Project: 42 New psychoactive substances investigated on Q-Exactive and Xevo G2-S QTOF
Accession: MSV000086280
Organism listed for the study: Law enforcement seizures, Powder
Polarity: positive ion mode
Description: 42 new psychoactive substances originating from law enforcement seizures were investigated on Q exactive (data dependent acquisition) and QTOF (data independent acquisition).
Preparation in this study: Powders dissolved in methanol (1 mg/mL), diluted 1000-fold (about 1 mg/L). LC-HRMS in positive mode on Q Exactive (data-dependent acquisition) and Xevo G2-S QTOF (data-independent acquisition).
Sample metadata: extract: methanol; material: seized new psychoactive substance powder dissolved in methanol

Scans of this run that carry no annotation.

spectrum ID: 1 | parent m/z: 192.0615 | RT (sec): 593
59.050|33
82.014|55
86.994|72
100.025|164
105.005|82
110.010|126
118.035|52
128.019|1000
129.022|159
130.019|113
146.032|247
147.031|35
148.029|27
151.035|101

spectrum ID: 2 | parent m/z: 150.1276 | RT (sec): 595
82.015|64
86.993|79
89.060|253
100.025|289
101.027|39
105.004|122
110.009|70
118.035|108
128.019|649
129.022|58
134.060|85
146.030|173
148.114|45
150.128|1000

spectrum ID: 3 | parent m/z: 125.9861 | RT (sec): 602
81.071|25
83.062|26
84.961|92
104.949|23
109.077|31
124.087|1000

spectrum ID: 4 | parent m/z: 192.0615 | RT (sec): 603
59.050|38
68.984|27
82.014|58
86.994|80
100.025|147
105.004|73
110.010|119
118.035|57
128.019|1000
129.022|169
130.018|123
146.030|220
147.033|39
151.035|94

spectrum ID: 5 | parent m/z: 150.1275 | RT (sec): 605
68.983|37
82.015|61
86.993|82
89.060|226
100.025|252
105.004|125
110.010|67
118.035|89
128.019|550
129.022|55
134.062|54
146.030|122
148.114|59
150.128|1000

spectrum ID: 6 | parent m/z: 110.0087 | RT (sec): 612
61.038|115
69.046|321
70.067|910
108.081|1000

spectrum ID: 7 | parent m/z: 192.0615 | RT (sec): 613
68.984|32
82.014|57
86.994|72
100.025|156
105.004|78
110.010|123
118.035|54
128.019|1000
129.022|158
130.019|116
146.030|231
147.033|46
148.029|30
151.035|109

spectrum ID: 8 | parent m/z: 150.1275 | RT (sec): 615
68.983|27
82.014|66
86.994|110
89.061|205
100.025|237
105.004|138
110.010|60
118.035|91
128.019|566
129.022|57
134.062|68
146.032|133
148.113|22
150.128|1000

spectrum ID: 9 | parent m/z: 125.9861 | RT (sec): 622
81.071|26
83.062|48
84.961|41
102.076|23
124.078|137
124.087|1000

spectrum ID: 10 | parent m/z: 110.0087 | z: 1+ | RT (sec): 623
69.046|496
70.066|619
108.081|1000

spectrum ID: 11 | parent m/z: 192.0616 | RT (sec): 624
59.050|32
82.014|54
86.994|72
100.025|159
105.004|79
110.009|125
118.035|56
128.019|1000
129.022|162
130.017|108
146.030|227
147.031|41
148.027|28
151.035|101

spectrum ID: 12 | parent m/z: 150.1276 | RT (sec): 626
68.984|44
82.015|52
86.993|68
89.060|172
100.025|208
105.004|127
110.010|37
118.035|96
128.019|527
129.020|55
134.062|52
135.106|40
146.030|129
150.128|1000

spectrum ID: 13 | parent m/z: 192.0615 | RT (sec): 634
59.050|31
68.984|28
82.014|61
86.994|66
100.025|163
105.004|78
110.010|120
118.035|47
128.019|1000
129.022|160
130.019|110
146.030|239
147.033|37
151.035|102

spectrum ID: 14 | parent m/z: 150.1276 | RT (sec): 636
82.015|50
86.994|87
89.061|194
100.025|242
105.004|147
110.010|52
118.035|88
128.019|544
129.023|38
134.062|64
135.105|18
146.030|161
148.114|45
150.128|1000

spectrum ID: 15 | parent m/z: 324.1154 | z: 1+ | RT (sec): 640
109.045|608
123.964|29
164.084|112
169.007|32
184.031|673
185.033|55
186.027|67
199.052|1000
200.058|127
201.052|278
324.116|496

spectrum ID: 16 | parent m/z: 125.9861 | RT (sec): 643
81.071|27
83.062|30
84.961|45
90.021|22
109.078|23
124.041|35
124.087|1000

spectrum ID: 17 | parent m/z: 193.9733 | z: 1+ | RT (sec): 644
82.014|68
86.994|135
89.060|71
100.025|237
102.022|84
105.004|155
110.009|119
118.037|75
128.019|1000
129.022|295
130.017|346
146.030|210
148.027|74
151.035|118

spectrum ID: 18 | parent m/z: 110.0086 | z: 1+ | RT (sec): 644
69.046|288
70.067|665
76.064|96
108.081|1000

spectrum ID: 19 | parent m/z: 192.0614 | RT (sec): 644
59.050|30
68.984|37
82.015|58
86.994|81
100.025|165
105.004|83
110.010|123
118.035|48
128.019|1000
129.022|155
130.018|101
146.030|203
147.033|35
151.035|111

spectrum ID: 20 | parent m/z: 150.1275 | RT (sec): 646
82.015|48
86.993|59
89.060|189
100.025|188
105.004|91
110.009|56
118.035|93
128.019|470
129.022|38
134.060|60
135.106|37
146.030|114
148.114|50
150.128|1000

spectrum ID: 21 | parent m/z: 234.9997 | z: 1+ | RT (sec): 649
59.050|66
101.061|76
128.072|68
152.949|342
170.958|1000
192.082|87
194.097|753
204.838|70

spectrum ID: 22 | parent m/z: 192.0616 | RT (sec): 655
59.050|32
82.015|57
86.994|87
100.025|160
105.004|83
110.010|131
118.035|53
128.019|1000
129.022|150
130.019|111
146.030|224
147.033|42
148.029|29
151.035|110

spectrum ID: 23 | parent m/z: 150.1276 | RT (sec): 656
82.015|53
86.993|69
89.061|198
100.025|190
105.005|102
110.010|60
118.035|72
128.019|500
129.023|49
134.060|60
135.106|37
146.030|110
148.114|54
150.128|1000

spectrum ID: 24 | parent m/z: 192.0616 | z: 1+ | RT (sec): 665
59.050|39
68.984|46
82.014|79
86.994|115
100.025|215
105.004|112
110.010|127
118.035|76
128.019|1000
129.022|157
130.018|113
146.030|210
147.031|34
151.035|121

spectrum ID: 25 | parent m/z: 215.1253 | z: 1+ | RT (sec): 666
51.910|41
58.018|48
63.985|42
65.035|40
66.077|42
80.949|59
84.961|58
155.072|75
198.114|57
213.147|69
215.126|1000

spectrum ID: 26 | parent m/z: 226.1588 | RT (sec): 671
81.071|25
83.087|20
90.977|1000
95.087|22
115.965|25
116.973|40
117.982|107
119.977|30
158.966|96
161.972|89
162.009|22
163.967|25
226.159|528

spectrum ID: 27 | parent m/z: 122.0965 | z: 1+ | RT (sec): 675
88.025|9
122.097|1000

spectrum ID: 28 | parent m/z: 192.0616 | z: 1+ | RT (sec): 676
59.050|37
68.984|45
82.014|70
86.994|92
100.025|213
105.004|108
110.010|106
118.035|70
128.019|1000
129.020|149
130.017|108
146.030|194
147.033|30
151.035|133

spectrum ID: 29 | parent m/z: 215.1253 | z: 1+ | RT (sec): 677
57.071|75
80.949|56
88.077|85
213.149|277
215.126|1000

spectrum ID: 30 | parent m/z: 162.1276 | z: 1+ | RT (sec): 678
63.930|25
100.026|190
118.036|49
146.084|81
162.128|1000

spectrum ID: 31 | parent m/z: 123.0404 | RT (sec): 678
79.055|466
83.062|1000

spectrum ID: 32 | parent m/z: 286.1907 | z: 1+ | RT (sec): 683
100.077|47
145.042|370
163.052|153
215.118|1000
216.124|204
233.133|357
234.134|60
253.069|291
254.075|60
267.086|57
268.092|805
268.268|187
269.099|154
270.092|35

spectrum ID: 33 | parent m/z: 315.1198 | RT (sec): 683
145.042|102
163.052|28
215.118|1000
216.122|187
233.129|307
234.134|20
245.081|24
279.235|21
286.192|344
287.200|103
313.240|54
315.120|622

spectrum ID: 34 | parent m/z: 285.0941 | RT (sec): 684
100.077|29
145.041|122
163.052|35
215.118|771
216.124|53
233.133|224
234.134|42
239.057|41
253.072|229
267.088|39
268.092|1000
268.263|375
269.095|199
285.094|712

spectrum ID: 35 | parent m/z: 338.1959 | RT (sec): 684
61.972|50
87.958|65
92.117|92
123.024|1000
149.026|244
151.098|54
184.031|212
199.055|514
201.052|123
207.785|56

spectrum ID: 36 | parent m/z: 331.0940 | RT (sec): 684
98.986|76
145.041|31
215.089|26
215.118|1000
216.121|158
233.128|230
234.133|32
268.095|30
285.098|84
286.192|490
287.195|117
314.185|142
315.193|24

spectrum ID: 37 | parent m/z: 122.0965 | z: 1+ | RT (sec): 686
122.097|1000

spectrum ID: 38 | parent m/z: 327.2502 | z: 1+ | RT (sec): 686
92.119|82
95.050|96
98.985|1000
107.050|107
109.040|76
109.046|344
165.128|74
174.993|93
186.026|665
201.049|879
202.055|144
275.206|78
325.123|89
327.250|722

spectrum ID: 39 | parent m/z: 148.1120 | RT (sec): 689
64.928|228
105.954|58
123.965|1000
124.969|34
135.106|30
148.112|292

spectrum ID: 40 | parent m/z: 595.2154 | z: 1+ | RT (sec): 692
92.117|49
134.074|36
152.054|46
164.085|144
184.029|689
185.034|47
186.027|87
199.052|1000
200.058|56
201.052|135
366.134|117
380.145|749
381.155|180
382.148|217

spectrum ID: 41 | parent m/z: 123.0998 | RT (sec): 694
83.061|195
123.101|1000

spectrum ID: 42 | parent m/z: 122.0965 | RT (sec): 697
122.097|1000

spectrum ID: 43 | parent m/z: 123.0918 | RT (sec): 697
83.061|204
123.093|1000

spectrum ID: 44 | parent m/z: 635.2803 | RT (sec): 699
90.977|365
158.964|363
164.086|110
184.031|519
199.052|983
200.058|122
201.052|132
226.951|515
362.933|125
406.200|85
420.210|1000
421.213|227
422.208|208
430.917|61

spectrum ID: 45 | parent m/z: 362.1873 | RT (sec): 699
74.098|26
89.061|112
90.977|1000
147.080|979
147.813|20
148.084|151
151.098|128
158.964|368
226.951|288
287.800|26
296.859|21

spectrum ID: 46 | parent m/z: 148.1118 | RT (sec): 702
64.928|243
105.954|67
123.965|1000
124.969|26
135.106|34
148.112|311

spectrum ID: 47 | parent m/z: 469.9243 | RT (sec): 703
89.060|659
90.065|50
90.977|580
129.988|1000
133.088|307
134.091|48
158.966|186
195.124|51
197.977|84
226.955|212
239.149|448
240.156|48
265.962|663
283.179|47

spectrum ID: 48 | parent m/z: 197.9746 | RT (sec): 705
62.983|97
74.097|266
83.087|20
90.977|1000
100.076|77
129.989|62

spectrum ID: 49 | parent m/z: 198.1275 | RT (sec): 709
62.983|63
74.097|162
90.977|1000
100.076|54
129.989|40
198.128|502

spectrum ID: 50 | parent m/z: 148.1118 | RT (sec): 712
64.928|241
105.955|64
123.965|1000
124.969|26
135.106|43
148.112|441

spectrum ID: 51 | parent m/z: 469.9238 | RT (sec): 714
79.036|50
89.060|472
90.977|582
92.114|77
129.988|1000
133.088|268
158.966|225
197.977|192
203.865|60
226.934|60
226.955|299
239.151|189
265.962|738
283.179|121

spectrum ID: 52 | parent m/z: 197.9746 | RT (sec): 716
62.983|71
74.097|185
90.977|1000
100.076|63
129.988|70

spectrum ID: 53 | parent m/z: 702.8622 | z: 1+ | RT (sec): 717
51.071|36
89.062|49
90.978|1000
92.117|158
129.988|49
158.966|289
226.951|501
362.048|58
362.932|201
430.918|69

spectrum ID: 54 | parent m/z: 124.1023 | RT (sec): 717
83.061|88
122.097|1000

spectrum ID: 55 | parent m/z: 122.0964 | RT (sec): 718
83.062|17
122.097|1000

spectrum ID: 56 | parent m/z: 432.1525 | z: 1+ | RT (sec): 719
90.977|214
109.045|783
158.964|83
164.083|145
184.029|664
185.032|80
186.025|123
199.052|1000
200.056|108
201.049|260
226.951|97
259.113|62
311.295|65
432.154|623

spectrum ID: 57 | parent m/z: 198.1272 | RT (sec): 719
62.983|58
74.097|149
90.977|1000
100.076|65
129.988|59
198.128|637

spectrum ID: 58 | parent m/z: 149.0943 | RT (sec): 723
66.035|24
67.030|1000
68.033|37
68.050|23
107.061|62
108.069|237
109.077|33
149.095|45

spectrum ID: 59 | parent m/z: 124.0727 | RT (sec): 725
82.053|1000
83.057|54
83.061|284
84.057|30

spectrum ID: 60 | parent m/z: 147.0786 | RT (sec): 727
67.030|1000
68.050|23
105.045|45
107.061|54
108.069|274
147.079|89

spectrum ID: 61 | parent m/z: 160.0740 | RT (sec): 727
66.035|35
68.050|322
79.030|503
93.045|292
119.061|22
120.056|1000
121.064|57
134.072|22
138.066|51

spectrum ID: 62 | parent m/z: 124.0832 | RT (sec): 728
82.053|988
83.057|50
83.061|151
84.056|68
124.087|1000

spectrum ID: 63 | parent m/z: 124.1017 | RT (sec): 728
82.053|1000
83.057|56
83.061|134
84.056|38

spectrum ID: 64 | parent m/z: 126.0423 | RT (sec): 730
82.053|58
83.051|33
83.057|92
83.062|229
84.056|433
124.087|1000

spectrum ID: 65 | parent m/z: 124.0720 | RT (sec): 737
82.053|1000
83.056|56
83.061|89
84.056|112

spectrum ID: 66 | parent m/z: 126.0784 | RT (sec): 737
82.053|63
83.057|99
83.061|380
84.056|1000
85.060|53
124.087|489

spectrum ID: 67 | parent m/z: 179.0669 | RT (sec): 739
68.050|42
95.061|216
110.072|24
120.056|42
137.082|1000
138.086|66
161.082|49

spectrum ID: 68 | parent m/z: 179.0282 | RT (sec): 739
68.050|46
69.046|21
95.061|238
110.072|26
120.056|37
137.082|1000
138.087|60
161.082|38

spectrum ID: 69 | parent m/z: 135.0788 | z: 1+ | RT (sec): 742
54.035|28
67.042|33
68.038|33
68.050|31
69.045|25
83.025|36
84.032|99
93.045|1000
94.053|945
95.056|52
95.061|153
96.056|29
108.068|38
135.079|757

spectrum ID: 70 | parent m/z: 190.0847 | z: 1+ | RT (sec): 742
67.030|407
81.022|43
94.054|51
107.062|59
108.057|38
120.057|136
121.064|344
123.057|102
132.057|51
141.068|117
147.068|51
148.077|92
148.088|62
149.082|1000
